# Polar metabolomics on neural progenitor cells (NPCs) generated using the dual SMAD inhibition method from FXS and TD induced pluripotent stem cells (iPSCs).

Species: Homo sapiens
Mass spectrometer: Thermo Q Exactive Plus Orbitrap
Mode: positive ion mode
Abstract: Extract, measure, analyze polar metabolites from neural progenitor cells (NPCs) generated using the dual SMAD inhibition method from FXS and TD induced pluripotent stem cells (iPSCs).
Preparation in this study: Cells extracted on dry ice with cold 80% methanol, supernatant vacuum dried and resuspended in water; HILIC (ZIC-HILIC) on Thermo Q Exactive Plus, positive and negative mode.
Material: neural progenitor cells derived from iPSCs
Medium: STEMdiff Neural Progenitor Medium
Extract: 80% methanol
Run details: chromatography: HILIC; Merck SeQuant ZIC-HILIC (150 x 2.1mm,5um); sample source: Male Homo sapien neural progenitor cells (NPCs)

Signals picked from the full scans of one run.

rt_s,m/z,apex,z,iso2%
452,152.983,7.6e4,-,-
452,176.128,7.5e4,-,-
452,185.117,3.9e4,-,-
454,393.050,2.6e5,-,-
454,178.062,1.5e5,-,-
454,495.063,1.3e5,-,-
454,389.056,1.1e5,-,-
454,181.038,1.1e5,-,-
454,212.103,1.0e5,-,-
454,210.097,4.9e4,-,-
455,340.047,5.8e5,-,-
455,446.053,4.7e5,-,-
455,241.129,4.7e5,-,-
455,717.061,4.5e5,-,-
455,709.073,4.4e5,-,-
455,444.056,4.2e5,-,-
455,336.053,3.6e5,-,-
455,499.057,3.5e5,-,-
455,448.051,3.3e5,-,-
455,285.047,3.2e5,-,-
455,177.044,2.9e5,-,-
455,179.040,2.9e5,-,-
455,342.044,2.6e5,-,-
455,501.054,2.6e5,-,-
455,497.060,2.4e5,-,-
455,287.044,2.3e5,-,-
455,391.053,2.2e5,-,-
455,156.984,2.2e5,-,-
455,283.050,2.1e5,-,-
455,198.011,2.0e5,-,-
455,719.058,1.9e5,-,-
455,194.010,1.6e5,-,-
455,442.059,1.6e5,-,-
455,395.047,1.4e5,-,-
455,450.047,1.3e5,-,-
455,230.113,1.2e5,-,-
455,707.075,1.2e5,-,-
455,172.097,1.1e5,-,-
455,289.041,8.0e4,-,-
455,660.063,6.7e4,-,-
455,168.066,5.0e4,-,-
457,282.045,2.0e5,-,-
457,503.051,1.8e5,-,-
457,174.087,1.6e5,-,-
457,214.099,1.5e5,-,-
457,156.066,1.1e5,-,-
457,81.034,9.3e4,-,-
457,182.165,6.8e4,-,-
457,121.029,6.8e4,-,-
457,607.059,5.8e4,-,-
457,174.149,5.1e4,-,-
457,115.958,4.7e4,-,-
458,301.074,5.8e5,-,-
458,346.124,3.3e5,-,-
458,380.048,3.3e5,-,-
458,223.075,3.2e5,-,-
458,97.029,3.1e5,-,-
458,234.097,2.8e5,-,-
458,180.086,2.4e5,-,-
458,231.098,2.4e5,-,-
458,223.081,2.0e5,-,-
458,179.068,1.9e5,-,-
458,85.029,1.7e5,-,-
458,360.140,1.6e5,-,-
458,196.007,1.4e5,-,-
458,347.094,1.2e5,-,-
458,251.070,1.1e5,-,-
458,169.050,1.1e5,-,-
458,216.087,1.1e5,-,-
458,233.113,1.1e5,-,-
458,127.039,9.0e4,-,-
458,96.922,8.9e4,-,-
458,74.024,8.7e4,-,-
458,174.040,8.1e4,-,-
458,200.008,7.9e4,-,-
458,149.096,7.9e4,-,-
458,188.092,7.7e4,-,-
458,163.071,7.3e4,-,-
458,123.081,5.4e4,-,-
458,150.058,5.0e4,-,-
459,222.116,5.4e5,-,-
459,198.097,5.3e5,-,-
459,200.053,5.0e5,-,-
459,250.086,3.5e5,-,-
459,330.102,3.1e5,-,-
459,128.071,2.6e5,-,-
459,253.085,2.4e5,-,-
459,244.017,2.1e5,-,-
459,161.096,1.6e5,-,-
459,148.060,1.5e5,-,-
459,158.081,1.2e5,-,-
459,192.050,1.2e5,-,-
459,314.084,1.2e5,-,-
459,238.009,1.1e5,-,-
459,154.086,8.1e4,-,-
459,190.082,7.2e4,-,-
459,161.082,6.3e4,-,-
459,83.086,6.1e4,-,-
459,164.115,5.7e4,-,-
459,215.897,5.2e4,-,-
